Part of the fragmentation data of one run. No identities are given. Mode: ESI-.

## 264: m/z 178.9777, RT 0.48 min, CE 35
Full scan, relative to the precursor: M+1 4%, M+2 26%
90.924 (9), 90.998 (100), 109.849 (9), 134.988 (92), 135.938 (8), 136.963 (9), 178.977 (16)

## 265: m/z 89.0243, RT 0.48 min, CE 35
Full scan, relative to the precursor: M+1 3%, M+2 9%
54.908 (27), 54.993 (18), 58.912 (19), 89.024 (100)

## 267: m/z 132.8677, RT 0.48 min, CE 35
56.921 (12), 69.083 (13), 87.008 (16), 100.933 (14), 115.920 (17), 130.898 (13), 132.867 (100)

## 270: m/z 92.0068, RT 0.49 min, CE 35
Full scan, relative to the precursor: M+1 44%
52.347 (100), 53.149 (77), 53.642 (77), 55.672 (74), 70.920 (93), 72.314 (95)

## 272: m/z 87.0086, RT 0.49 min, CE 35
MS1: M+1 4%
67.185 (95), 71.299 (96), 74.050 (100), 87.009 (91)

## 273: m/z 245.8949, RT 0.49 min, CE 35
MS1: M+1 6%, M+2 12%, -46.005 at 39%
61.988 (97), 66.065 (62), 75.051 (75), 80.027 (81), 122.128 (69), 149.982 (100), 150.017 (86), 179.995 (71), 181.227 (68)

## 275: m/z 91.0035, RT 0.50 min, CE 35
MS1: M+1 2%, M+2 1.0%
54.892 (86), 56.585 (100), 56.680 (93), 57.279 (93), 59.218 (96), 62.916 (100), 75.687 (80), 77.242 (82), 82.148 (82)

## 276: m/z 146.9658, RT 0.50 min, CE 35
61.988 (100)

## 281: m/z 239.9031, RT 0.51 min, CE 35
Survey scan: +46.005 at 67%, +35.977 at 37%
51.039 (77), 61.988 (84), 104.941 (91), 116.991 (100), 129.935 (82)

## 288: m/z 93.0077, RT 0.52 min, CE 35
53.284 (82), 81.615 (82), 84.325 (100), 87.708 (84)

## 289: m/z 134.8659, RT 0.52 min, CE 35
76.029 (22), 80.008 (23), 89.024 (100), 109.006 (23), 134.865 (66)

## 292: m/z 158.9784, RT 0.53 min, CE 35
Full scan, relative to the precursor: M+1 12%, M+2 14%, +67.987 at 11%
102.988 (100), 130.983 (61)

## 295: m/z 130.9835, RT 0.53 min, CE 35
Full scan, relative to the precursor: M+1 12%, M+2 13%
61.988 (100), 71.969 (28), 74.993 (43), 100.933 (98), 102.988 (77), 111.130 (25)

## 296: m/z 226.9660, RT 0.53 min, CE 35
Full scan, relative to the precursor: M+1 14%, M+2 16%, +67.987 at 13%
61.988 (2), 70.999 (8), 86.994 (15), 93.909 (4), 102.988 (54), 114.988 (6), 130.983 (100), 152.917 (3), 158.978 (43)

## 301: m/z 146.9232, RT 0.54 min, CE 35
61.988 (100)

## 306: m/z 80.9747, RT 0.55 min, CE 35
55.379 (100), 61.021 (99), 68.117 (91)

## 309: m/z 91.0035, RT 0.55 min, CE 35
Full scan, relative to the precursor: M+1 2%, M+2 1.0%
50.319 (84), 54.271 (86), 72.734 (82), 74.272 (100), 88.334 (92)

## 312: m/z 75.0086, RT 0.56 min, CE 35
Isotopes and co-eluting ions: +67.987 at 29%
61.458 (9), 75.008 (100)

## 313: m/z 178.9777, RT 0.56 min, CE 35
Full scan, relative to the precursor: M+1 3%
88.027 (33), 90.998 (100), 134.987 (99), 164.101 (32), 175.026 (29)

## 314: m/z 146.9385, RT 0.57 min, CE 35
50.103 (15), 59.114 (14), 61.988 (100), 62.730 (14), 68.314 (16), 84.219 (15), 119.903 (14)

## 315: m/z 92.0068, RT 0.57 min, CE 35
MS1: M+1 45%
52.423 (91), 60.986 (100), 61.435 (89), 73.177 (93), 76.733 (94)

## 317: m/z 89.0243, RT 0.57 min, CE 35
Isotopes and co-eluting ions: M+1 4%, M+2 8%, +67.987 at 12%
57.421 (22), 74.137 (22), 77.848 (28), 80.714 (21), 89.024 (100)

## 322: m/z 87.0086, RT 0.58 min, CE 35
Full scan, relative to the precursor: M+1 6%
58.949 (98), 63.216 (100), 70.873 (90), 81.823 (93), 82.992 (88)

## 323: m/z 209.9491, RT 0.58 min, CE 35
57.040 (96), 58.256 (93), 68.496 (100), 78.783 (97), 81.029 (91), 87.176 (85), 96.695 (91), 112.212 (98), 129.774 (90), 163.525 (91)

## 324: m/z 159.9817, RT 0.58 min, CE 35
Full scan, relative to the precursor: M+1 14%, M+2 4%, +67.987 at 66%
102.988 (34), 103.989 (100), 105.060 (30), 131.984 (70), 149.977 (33), 149.998 (72), 150.005 (36), 150.019 (33)

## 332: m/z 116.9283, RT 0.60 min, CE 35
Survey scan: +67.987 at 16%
62.101 (19), 73.029 (60), 99.925 (100), 110.339 (18), 116.928 (87)

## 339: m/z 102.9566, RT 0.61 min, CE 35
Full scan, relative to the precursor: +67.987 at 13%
54.527 (3), 55.130 (3), 55.341 (3), 56.199 (3), 74.962 (100), 76.571 (3), 78.017 (4), 83.334 (3), 102.956 (14)

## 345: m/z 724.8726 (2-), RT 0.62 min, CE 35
92.928 (100), 94.925 (64), 150.886 (18), 152.883 (14), 208.845 (20), 210.842 (28), 266.804 (36), 268.801 (63), 270.798 (31), 278.830 (17)

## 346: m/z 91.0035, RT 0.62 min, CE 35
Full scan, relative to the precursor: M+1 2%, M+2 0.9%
50.633 (84), 52.404 (98), 53.540 (86), 55.417 (91), 59.592 (100), 60.474 (86), 61.210 (95), 62.853 (88), 66.116 (97), 73.831 (91)

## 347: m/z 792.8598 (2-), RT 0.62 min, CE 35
92.928 (89), 94.925 (42), 150.886 (27), 208.845 (29), 266.804 (74), 268.801 (100), 270.798 (30), 326.759 (33), 558.594 (52), 560.591 (67)

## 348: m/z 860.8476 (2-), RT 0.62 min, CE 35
92.928 (100), 94.925 (58), 96.922 (11), 102.956 (9), 150.886 (14), 152.883 (10), 210.842 (14), 266.803 (18), 268.801 (38), 270.798 (23)

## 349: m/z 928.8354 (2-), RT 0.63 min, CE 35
92.928 (100), 94.925 (71), 96.922 (11), 102.956 (10), 150.886 (12), 152.883 (12), 210.842 (10), 266.804 (10), 268.801 (19), 270.797 (12)

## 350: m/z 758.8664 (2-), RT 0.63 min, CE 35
92.928 (100), 94.925 (74), 150.886 (12), 152.883 (15), 208.845 (19), 210.842 (20), 266.803 (21), 268.801 (38), 270.798 (20), 326.759 (10)

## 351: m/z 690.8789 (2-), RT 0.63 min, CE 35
92.928 (100), 94.925 (64), 150.886 (19), 152.883 (21), 208.845 (20), 210.842 (28), 212.839 (20), 266.804 (37), 268.801 (54), 270.798 (56)

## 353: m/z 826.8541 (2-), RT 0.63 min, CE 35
92.928 (100), 94.925 (61), 150.886 (19), 152.883 (18), 210.842 (20), 266.804 (33), 268.801 (57), 270.798 (34), 272.795 (15), 564.584 (14)

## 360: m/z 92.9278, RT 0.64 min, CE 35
92.928 (100)

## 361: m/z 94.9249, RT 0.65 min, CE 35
94.925 (100)

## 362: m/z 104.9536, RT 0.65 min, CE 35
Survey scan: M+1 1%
54.044 (12), 54.084 (12), 62.027 (13), 67.938 (17), 75.016 (12), 76.959 (100), 86.862 (12)

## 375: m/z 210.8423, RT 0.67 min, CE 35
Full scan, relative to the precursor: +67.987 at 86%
92.928 (100), 94.925 (98)

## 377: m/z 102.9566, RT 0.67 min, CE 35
50.003 (19), 57.483 (16), 74.962 (100), 80.345 (18)

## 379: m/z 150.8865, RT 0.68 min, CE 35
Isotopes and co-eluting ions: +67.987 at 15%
92.928 (100)

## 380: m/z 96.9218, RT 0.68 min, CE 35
78.959 (100), 96.922 (27)

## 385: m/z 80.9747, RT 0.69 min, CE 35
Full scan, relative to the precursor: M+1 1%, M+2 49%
66.734 (40), 78.842 (34), 80.974 (100)

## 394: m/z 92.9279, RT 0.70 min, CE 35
59.425 (1), 92.928 (100)

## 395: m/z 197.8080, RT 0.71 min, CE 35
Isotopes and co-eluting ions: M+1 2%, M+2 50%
160.842 (38), 162.839 (100), 197.808 (32)

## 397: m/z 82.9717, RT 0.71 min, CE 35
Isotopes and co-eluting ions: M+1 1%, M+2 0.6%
50.619 (45), 60.311 (54), 74.829 (52), 82.971 (100)

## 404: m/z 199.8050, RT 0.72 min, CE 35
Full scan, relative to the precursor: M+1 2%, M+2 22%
162.839 (100), 164.836 (89), 199.805 (45)

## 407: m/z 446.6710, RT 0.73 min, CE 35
78.959 (54), 92.927 (57), 96.969 (100), 168.027 (46), 197.808 (82), 300.048 (66), 312.115 (43), 317.125 (48), 389.935 (42), 403.131 (43)

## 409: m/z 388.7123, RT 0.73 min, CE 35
80.917 (41), 92.927 (98), 94.925 (42), 99.020 (37), 127.870 (73), 146.046 (76), 149.983 (51), 150.004 (46), 168.027 (100), 197.808 (49)

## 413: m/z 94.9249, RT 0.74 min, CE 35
67.885 (6), 79.957 (36), 94.925 (100)

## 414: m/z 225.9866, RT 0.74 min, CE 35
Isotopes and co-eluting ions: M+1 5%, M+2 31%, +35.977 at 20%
78.959 (4), 91.912 (5), 92.928 (2), 94.925 (3), 100.040 (25), 135.902 (3), 140.032 (5), 142.048 (3), 168.027 (100), 225.986 (4)

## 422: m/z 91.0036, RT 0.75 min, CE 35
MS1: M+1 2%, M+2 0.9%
62.512 (79), 64.032 (90), 68.465 (98), 71.651 (100), 82.449 (84)

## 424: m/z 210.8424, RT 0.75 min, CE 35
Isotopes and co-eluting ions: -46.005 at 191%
59.068 (4), 78.959 (18), 92.928 (93), 94.925 (100), 96.969 (10), 128.870 (6), 131.082 (27), 132.085 (7), 204.893 (6)

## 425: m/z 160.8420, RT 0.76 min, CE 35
76.100 (6), 90.861 (8), 92.928 (81), 133.950 (6), 160.842 (100)

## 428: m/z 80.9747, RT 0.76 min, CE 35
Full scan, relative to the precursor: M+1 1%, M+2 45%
68.836 (80), 70.822 (69), 73.630 (71), 76.321 (75), 80.975 (100)

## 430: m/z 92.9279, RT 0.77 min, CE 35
51.019 (6), 53.317 (6), 53.991 (5), 60.552 (5), 78.335 (5), 80.382 (5), 89.762 (5), 92.928 (100)

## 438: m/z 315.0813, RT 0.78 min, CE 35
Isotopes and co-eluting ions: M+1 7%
52.044 (8), 146.045 (10), 153.839 (9), 153.868 (12), 160.842 (100), 162.839 (13), 163.029 (8), 195.810 (35), 207.039 (13), 255.059 (21)

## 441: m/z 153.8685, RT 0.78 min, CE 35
54.071 (20), 59.053 (17), 69.891 (15), 94.925 (20), 97.860 (15), 105.045 (17), 138.914 (21), 152.178 (16), 153.868 (100)

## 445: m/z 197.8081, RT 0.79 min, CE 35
160.842 (39), 162.839 (100), 197.808 (32)

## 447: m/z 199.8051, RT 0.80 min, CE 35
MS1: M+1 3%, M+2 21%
78.959 (5), 96.969 (3), 162.839 (100), 164.836 (90), 199.805 (44)

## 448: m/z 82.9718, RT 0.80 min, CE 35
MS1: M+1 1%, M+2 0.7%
52.497 (87), 55.509 (81), 59.485 (100), 59.665 (82), 65.452 (77), 71.390 (85), 73.464 (82), 77.226 (97)

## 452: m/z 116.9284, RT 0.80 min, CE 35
73.029 (10), 99.925 (100), 116.928 (79)

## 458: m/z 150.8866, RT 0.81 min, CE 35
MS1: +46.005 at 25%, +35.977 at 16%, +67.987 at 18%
57.168 (59), 61.421 (50), 67.969 (41), 91.711 (43), 92.927 (100)

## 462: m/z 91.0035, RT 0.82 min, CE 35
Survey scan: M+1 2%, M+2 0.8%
50.032 (84), 52.424 (95), 60.221 (94), 62.618 (100), 87.064 (95)

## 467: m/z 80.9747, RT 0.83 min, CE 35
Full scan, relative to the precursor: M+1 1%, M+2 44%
56.524 (84), 71.318 (100), 71.968 (89), 73.521 (85)

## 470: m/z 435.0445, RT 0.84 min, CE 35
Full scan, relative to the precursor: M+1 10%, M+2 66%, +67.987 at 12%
92.928 (100)

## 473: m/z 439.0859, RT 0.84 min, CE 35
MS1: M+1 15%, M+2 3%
78.959 (22), 94.925 (3), 96.922 (12), 96.960 (23), 96.969 (100), 171.946 (3), 396.037 (2)

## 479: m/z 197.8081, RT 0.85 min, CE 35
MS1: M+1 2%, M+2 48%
160.842 (37), 162.839 (100), 197.808 (31)

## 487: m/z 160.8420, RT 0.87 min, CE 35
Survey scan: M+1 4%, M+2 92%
52.251 (8), 55.774 (8), 71.672 (8), 81.294 (8), 82.092 (8), 92.928 (56), 123.422 (9), 144.578 (9), 156.264 (8), 160.842 (100)

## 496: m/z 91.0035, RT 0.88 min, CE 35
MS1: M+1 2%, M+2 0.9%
51.652 (87), 52.990 (95), 54.261 (90), 54.314 (82), 55.444 (88), 62.349 (94), 67.580 (100), 88.628 (100)

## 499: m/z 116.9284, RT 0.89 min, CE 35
73.029 (6), 99.925 (100), 116.928 (80)

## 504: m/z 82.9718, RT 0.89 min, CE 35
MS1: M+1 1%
50.584 (94), 53.717 (100), 58.215 (99), 63.084 (99)

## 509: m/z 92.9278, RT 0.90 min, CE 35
50.279 (39), 50.572 (43), 58.195 (44), 59.826 (39), 62.468 (41), 62.470 (44), 65.790 (40), 73.631 (44), 84.806 (44), 92.928 (100)

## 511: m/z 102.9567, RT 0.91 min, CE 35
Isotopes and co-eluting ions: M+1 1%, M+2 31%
50.256 (59), 52.359 (62), 52.706 (62), 61.909 (59), 62.721 (60), 69.601 (64), 73.152 (60), 74.961 (100), 75.132 (73), 94.402 (67)

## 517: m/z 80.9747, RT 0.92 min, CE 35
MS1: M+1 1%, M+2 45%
52.859 (78), 60.732 (84), 63.178 (76), 63.180 (86), 71.523 (100), 78.066 (90)

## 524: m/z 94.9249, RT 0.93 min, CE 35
62.420 (74), 68.335 (75), 70.640 (70), 73.867 (87), 79.867 (71), 89.138 (85), 94.924 (100)

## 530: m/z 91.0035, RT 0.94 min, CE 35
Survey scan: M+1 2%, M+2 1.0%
53.560 (99), 57.371 (91), 59.001 (94), 62.837 (86), 63.968 (92), 73.429 (91), 81.730 (98), 85.990 (100)

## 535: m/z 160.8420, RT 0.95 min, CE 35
62.473 (10), 62.751 (10), 78.524 (10), 79.457 (13), 92.409 (10), 92.928 (36), 103.685 (11), 111.597 (10), 121.018 (10), 160.842 (100)

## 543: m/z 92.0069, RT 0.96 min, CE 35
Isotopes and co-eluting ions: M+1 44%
53.966 (80), 56.532 (100)

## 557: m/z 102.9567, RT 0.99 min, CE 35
54.605 (95), 65.015 (100)

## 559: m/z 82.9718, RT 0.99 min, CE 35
59.767 (94), 71.651 (100), 74.829 (94)

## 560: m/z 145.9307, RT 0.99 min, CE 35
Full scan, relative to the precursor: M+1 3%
57.034 (32), 74.024 (52), 84.045 (31), 101.024 (100), 102.055 (29)

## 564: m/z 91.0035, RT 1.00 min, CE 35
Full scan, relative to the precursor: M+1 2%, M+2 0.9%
50.626 (89), 57.585 (83), 63.700 (89), 66.943 (100), 67.908 (86), 78.124 (91)

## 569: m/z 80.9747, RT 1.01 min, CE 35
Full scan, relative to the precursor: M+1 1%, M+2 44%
51.434 (98), 52.854 (90), 59.669 (100)

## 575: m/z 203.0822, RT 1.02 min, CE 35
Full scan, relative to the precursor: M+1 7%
70.917 (12), 101.024 (25), 123.877 (100), 127.013 (10), 150.831 (13), 158.846 (23), 159.854 (13), 166.833 (24), 172.796 (11), 193.147 (11)

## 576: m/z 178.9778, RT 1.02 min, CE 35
78.992 (14), 79.003 (12), 90.924 (15), 90.998 (84), 134.987 (100)

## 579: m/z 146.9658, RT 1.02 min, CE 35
61.988 (100), 74.024 (3), 75.956 (3), 77.079 (3)

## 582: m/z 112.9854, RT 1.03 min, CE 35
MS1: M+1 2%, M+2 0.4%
68.995 (100)

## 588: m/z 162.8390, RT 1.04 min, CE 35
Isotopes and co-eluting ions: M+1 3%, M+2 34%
53.576 (16), 56.585 (18), 59.840 (16), 75.744 (16), 83.073 (16), 83.707 (18), 118.704 (16), 133.785 (17), 162.839 (100)

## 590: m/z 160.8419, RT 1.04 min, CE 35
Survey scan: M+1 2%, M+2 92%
80.090 (12), 92.927 (14), 102.141 (10), 104.986 (15), 107.065 (13), 160.842 (100)

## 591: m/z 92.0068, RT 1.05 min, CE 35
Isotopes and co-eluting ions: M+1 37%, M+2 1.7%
64.088 (100)

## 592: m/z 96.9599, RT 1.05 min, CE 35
78.959 (100), 79.957 (22), 96.960 (50)

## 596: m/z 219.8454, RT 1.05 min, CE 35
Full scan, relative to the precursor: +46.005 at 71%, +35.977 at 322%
54.080 (18), 85.035 (16), 93.909 (16), 116.080 (17), 117.990 (14), 129.867 (100), 135.854 (20), 149.981 (22), 149.988 (24), 187.005 (19)

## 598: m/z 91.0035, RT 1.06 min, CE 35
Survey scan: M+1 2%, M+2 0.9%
50.014 (92), 57.753 (100), 57.819 (87), 59.754 (87), 61.374 (94), 67.095 (94), 76.258 (89)

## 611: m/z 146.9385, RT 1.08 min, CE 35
61.988 (100)

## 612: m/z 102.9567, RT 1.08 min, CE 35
53.924 (73), 61.756 (75), 68.726 (72), 74.961 (100), 85.726 (72)

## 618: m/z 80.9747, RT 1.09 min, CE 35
58.802 (84), 59.361 (74), 67.259 (74), 78.506 (100), 78.980 (90)

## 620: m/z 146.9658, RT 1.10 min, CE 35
61.988 (100)

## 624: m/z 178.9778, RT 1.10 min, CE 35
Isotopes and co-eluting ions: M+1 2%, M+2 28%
55.087 (10), 77.906 (12), 90.998 (63), 134.988 (100)

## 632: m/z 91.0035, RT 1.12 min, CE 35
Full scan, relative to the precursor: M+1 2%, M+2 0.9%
50.923 (90), 54.110 (100), 63.694 (97)

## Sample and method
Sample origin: Vibrio cholerae
Acquired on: Thermo Fusion Orbitrap
Sample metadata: material: bacterial cells; method: rp neg; strain: N16961 background; factor: mutanat; sample source: Bacterial origin
Project: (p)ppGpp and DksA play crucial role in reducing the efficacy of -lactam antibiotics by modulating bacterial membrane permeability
